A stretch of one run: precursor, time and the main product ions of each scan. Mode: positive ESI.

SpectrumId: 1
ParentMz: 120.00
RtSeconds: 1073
masses: [59.049, 100.079, 65.039, 91.059, 55.054, 79.059, 67.054, 58.065, 98.987, 69.070]
heights: [100, 46, 45, 36, 34, 30, 30, 27, 25, 22]

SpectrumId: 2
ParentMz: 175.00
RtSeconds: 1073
masses: [149.023, 65.039, 163.039, 121.028, 67.054, 81.077, 91.059, 62.929, 79.059, 63.023]
heights: [100, 83, 65, 55, 47, 46, 44, 43, 42, 41]

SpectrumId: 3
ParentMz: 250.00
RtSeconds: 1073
masses: [228.232, 88.082, 67.054, 81.077, 95.090, 57.070, 102.094, 229.235, 79.059, 109.101]
heights: [100, 34, 26, 25, 22, 22, 20, 15, 14, 14]

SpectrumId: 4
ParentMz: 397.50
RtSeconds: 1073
masses: [179.993, 59.061, 136.021, 89.066, 57.070, 133.086, 109.011, 227.200, 55.054, 107.050]
heights: [100, 40, 28, 16, 15, 15, 14, 11, 10, 10]

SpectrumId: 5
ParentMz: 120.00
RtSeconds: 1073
masses: [59.049, 100.079, 65.039, 91.059, 55.054, 67.054, 79.059, 58.065, 69.070, 60.045]
heights: [100, 45, 35, 30, 28, 28, 24, 23, 23, 20]

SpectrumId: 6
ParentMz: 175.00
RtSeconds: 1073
masses: [149.023, 65.039, 163.039, 121.028, 81.077, 67.054, 91.059, 79.059, 63.023, 138.992]
heights: [100, 82, 67, 54, 46, 46, 42, 40, 39, 38]

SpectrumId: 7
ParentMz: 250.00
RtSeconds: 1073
masses: [228.232, 88.082, 67.054, 81.077, 95.090, 57.070, 102.094, 109.101, 79.059, 229.235]
heights: [100, 36, 33, 30, 26, 21, 19, 18, 18, 16]

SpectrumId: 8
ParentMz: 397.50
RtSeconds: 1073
masses: [179.993, 59.061, 136.021, 57.070, 89.066, 109.010, 133.086, 55.054, 107.050, 91.059]
heights: [100, 44, 29, 16, 15, 15, 14, 11, 10, 10]

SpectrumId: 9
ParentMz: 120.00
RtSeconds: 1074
masses: [59.049, 100.079, 65.039, 91.059, 55.054, 98.987, 67.054, 58.065, 79.059, 58.029]
heights: [100, 53, 45, 40, 35, 33, 31, 29, 29, 25]

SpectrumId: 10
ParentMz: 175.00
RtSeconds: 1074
masses: [149.023, 65.039, 163.039, 121.028, 81.077, 63.023, 91.059, 79.059, 135.044, 67.054]
heights: [100, 83, 63, 56, 41, 41, 41, 37, 36, 35]

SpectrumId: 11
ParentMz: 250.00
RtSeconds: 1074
masses: [228.232, 67.054, 81.077, 88.082, 95.090, 57.070, 79.059, 109.101, 102.094, 55.054]
heights: [100, 36, 34, 32, 29, 23, 21, 20, 19, 18]

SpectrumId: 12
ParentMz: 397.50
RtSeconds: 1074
masses: [179.993, 59.061, 136.021, 89.066, 57.070, 133.086, 109.011, 107.050, 55.054, 91.059]
heights: [100, 56, 29, 18, 18, 15, 15, 12, 12, 11]

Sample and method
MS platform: Q Exactive HF-X
Preparation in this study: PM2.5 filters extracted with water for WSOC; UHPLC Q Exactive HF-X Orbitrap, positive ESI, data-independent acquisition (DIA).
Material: retention time index standard mix
Run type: standard
Extract: water (water-soluble organic compounds)
Title: MCOH LC-Orbitrap HRMS ESI+ WSOC Dataset
